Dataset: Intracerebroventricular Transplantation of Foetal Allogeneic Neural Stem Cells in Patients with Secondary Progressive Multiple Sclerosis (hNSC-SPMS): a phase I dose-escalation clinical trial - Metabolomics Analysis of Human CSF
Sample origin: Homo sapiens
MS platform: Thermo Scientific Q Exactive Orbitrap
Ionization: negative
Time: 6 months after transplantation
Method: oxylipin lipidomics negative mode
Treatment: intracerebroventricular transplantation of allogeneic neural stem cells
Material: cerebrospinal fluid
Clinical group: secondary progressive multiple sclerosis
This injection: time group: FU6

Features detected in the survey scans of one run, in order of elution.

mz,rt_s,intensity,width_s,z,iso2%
189.078,55,1.0e5,23,-,-
177.078,55,8.5e4,30,-,-
144.056,55,8.2e4,30,-,-
150.030,55,6.0e4,6,-,-
172.062,55,5.0e4,8,-,-
176.046,55,4.9e4,7,-,-
214.073,55,4.6e4,6,-,-
156.056,55,4.5e4,21,-,-
127.873,55,4.5e4,11,-,-
199.062,55,3.9e4,7,-,-
158.035,55,3.8e4,5,-,-
183.067,55,3.7e4,5,-,-
369.878,55,3.5e4,11,-,-
167.057,55,3.3e4,3,-,-
360.975,55,3.2e4,6,-,-
184.062,55,2.5e4,2,-,-
163.062,56,2.3e5,7,-,-
173.081,56,1.3e5,6,-,-
102.956,56,1.2e5,14,-,-
118.040,56,1.1e5,26,-,-
140.046,56,1.0e5,8,-,-
133.051,56,1.0e5,26,-,-
135.055,56,8.9e4,67,-,-
162.019,56,7.2e4,7,-,-
173.046,56,7.0e4,7,-,-
205.073,56,6.9e4,6,-,-
128.870,56,5.8e4,12,-,-
238.932,56,5.5e4,12,-,-
190.062,56,5.2e4,7,-,-
203.057,56,4.3e4,5,-,-
198.078,56,4.2e4,20,-,-
228.089,56,4.1e4,6,-,-
144.869,56,3.9e4,4,-,-
130.868,56,3.8e4,10,-,-
232.084,56,3.7e4,4,-,-
137.046,56,3.7e4,7,-,-
306.920,56,3.7e4,7,-,-
228.903,56,3.4e4,3,-,-
177.040,56,3.2e4,4,-,-
171.067,56,1.2e5,24,-,-
193.073,56,6.4e4,7,-,-
191.057,56,6.0e4,6,-,-
141.030,56,5.2e4,7,-,-
104.953,56,5.1e4,14,-,-
154.898,56,4.5e4,13,-,-
195.114,56,4.3e4,9,-,-
148.949,56,3.8e4,20,-,-
173.868,56,3.3e4,8,-,-
204.089,56,3.1e4,3,-,-
162.030,56,2.9e4,2,-,-
168.041,56,2.8e4,3,-,-
124.051,57,2.0e5,67,-,-
181.050,57,1.6e5,4,-,-
160.051,57,1.1e5,7,-,-
170.870,57,5.9e4,18,-,-
142.996,57,4.6e4,6,-,-
196.062,57,3.9e4,5,-,-
296.891,57,3.3e4,2,-,-
141.867,57,2.9e4,7,-,-
170.944,57,2.9e4,3,-,-
176.900,57,2.8e4,3,-,-
126.880,57,8.2e4,18,-,-
185.043,57,3.6e4,6,-,-
231.089,57,3.2e4,23,-,-
302.898,57,2.7e4,4,-,-
325.888,57,5.9e4,14,-,-
262.946,57,3.0e4,34,-,-
260.116,57,2.5e4,3,-,-
131.035,58,1.3e5,6,-,-
142.065,58,1.3e5,4,-,-
287.942,58,7.4e4,38,-,-
213.049,58,5.1e4,13,-,-
363.881,58,4.2e4,19,-,-
209.834,58,3.6e4,14,-,-
159.878,58,3.2e4,13,-,-
112.050,58,3.0e4,60,-,-
135.067,58,2.6e4,24,-,-
161.961,58,1.9e5,49,-,-
245.947,58,1.8e5,48,-,-
186.056,58,3.4e4,3,-,-
390.001,58,2.7e4,5,-,-
251.115,59,3.0e4,4,-,-
210.950,59,2.9e4,6,-,-
145.966,59,8.7e4,41,-,-
224.032,59,4.7e4,5,-,-
227.913,59,3.6e4,16,-,-
225.916,59,9.6e4,35,-,-
125.898,59,3.0e4,33,-,-
186.856,59,2.9e4,34,-,-
131.035,60,1.1e5,3,-,-
189.957,60,9.3e4,60,-,-
139.907,60,3.6e4,40,-,-
151.070,60,2.5e4,5,-,-
291.885,60,1.3e5,4,-,-
335.917,60,8.8e4,27,-,-
280.990,60,6.9e4,24,-,-
136.894,60,5.4e4,40,-,-
411.959,60,4.6e4,4,-,-
316.948,60,4.0e4,15,-,-
154.050,60,3.5e4,84,-,-
259.947,60,3.3e4,42,-,-
256.916,60,3.0e4,2,-,-
139.016,60,2.6e4,24,-,-
167.020,60,1.3e5,5,-,-
180.899,60,9.3e4,35,-,-
293.883,60,8.1e4,4,-,-
128.877,60,5.5e4,17,-,-
213.025,60,3.5e4,3,-,-
150.988,60,3.1e4,2,-,-
172.867,61,3.6e4,18,-,-
357.925,61,1.3e5,36,-,-
207.836,61,1.1e5,15,-,-
379.907,61,5.6e4,23,-,-
166.924,61,3.9e4,36,-,-
161.849,61,3.7e4,13,-,-
363.891,61,3.0e4,20,-,-
290.940,62,8.4e4,35,-,-
215.868,62,4.0e4,13,-,-
217.866,62,3.0e4,11,-,-
326.904,62,3.0e4,29,-,-
226.966,62,2.9e4,8,-,-
141.055,62,2.7e4,37,-,-
397.889,62,2.6e4,7,-,-
204.993,62,2.4e4,5,-,-
248.961,62,7.8e4,21,-,-
200.949,62,5.9e4,41,-,-
201.113,62,2.3e4,6,-,-
163.846,62,3.9e4,14,-,-
312.927,62,2.8e4,12,-,-
190.073,62,2.5e4,4,-,-
138.906,63,2.6e4,27,-,-
585.982,63,5.4e4,33,-,-
267.929,64,1.4e5,36,-,-
205.839,64,1.1e5,15,-,-
158.081,64,6.4e4,6,-,-
124.039,64,5.9e4,68,-,-
156.959,64,5.8e4,37,-,-
183.897,64,4.1e4,27,-,-
329.901,64,3.2e4,69,-,-
660.001,64,2.9e4,6,-,-
211.109,64,2.5e4,7,-,-
136.909,64,7.7e4,73,-,-
186.865,64,3.8e4,58,-,-
223.109,64,2.4e4,4,-,-
154.995,64,2.2e4,3,-,-
125.060,64,4.3e4,6,-,-
254.927,64,3.1e4,20,-,-
184.097,64,2.4e4,7,-,-
125.899,65,3.1e4,37,-,-
187.097,65,2.3e5,9,-,-
188.986,65,1.2e5,6,-,-
229.069,65,7.8e4,4,-,-
341.909,65,4.7e4,51,-,-
182.896,65,3.6e4,56,-,-
261.914,65,2.9e4,74,-,-
347.979,65,2.6e4,9,-,-
185.043,66,9.4e4,4,-,-
587.979,66,4.8e4,32,-,-
240.064,66,3.8e4,48,-,-
154.098,66,3.7e4,66,-,-
383.976,66,3.7e4,3,-,-
216.980,66,2.7e4,2,-,-
177.011,66,2.6e4,2,-,-
177.040,66,2.5e4,11,-,-
175.014,66,8.4e4,4,-,-
206.951,66,4.0e4,2,-,-
586.983,66,2.9e4,6,-,-
247.014,66,2.6e4,2,-,-
125.096,66,2.5e4,5,-,-
361.995,66,3.2e4,2,-,-
188.100,66,2.8e4,4,-,-
174.077,66,2.5e4,12,-,-
251.115,66,2.3e4,4,-,-
144.923,66,2.3e4,22,-,-
596.011,66,2.2e4,6,-,-
235.120,67,5.1e4,62,-,-
209.079,67,4.0e4,8,-,-
289.973,67,2.3e4,8,-,-
172.991,67,9.9e4,6,-,-
202.098,67,5.9e4,63,-,-
227.093,67,2.6e4,7,-,-
224.032,68,4.9e4,25,-,-
209.129,68,2.5e4,3,-,-
172.954,68,2.4e4,17,-,-
202.108,68,2.3e4,6,-,-
214.073,68,2.2e4,3,-,-
131.035,68,1.1e5,18,-,-
203.001,68,4.8e4,5,-,-
241.069,68,3.1e4,11,-,-
228.089,68,2.2e4,7,-,-
136.931,68,3.3e4,37,-,-
190.073,69,2.5e4,7,-,-
154.995,69,2.5e4,7,-,-
104.042,69,2.3e4,7,-,-
263.104,69,8.4e4,7,-,-
172.051,69,2.6e4,7,-,-
274.131,69,2.4e4,4,-,-
129.045,69,2.2e4,4,-,-
160.892,69,7.1e4,150,-,-
339.920,69,5.9e4,71,-,-
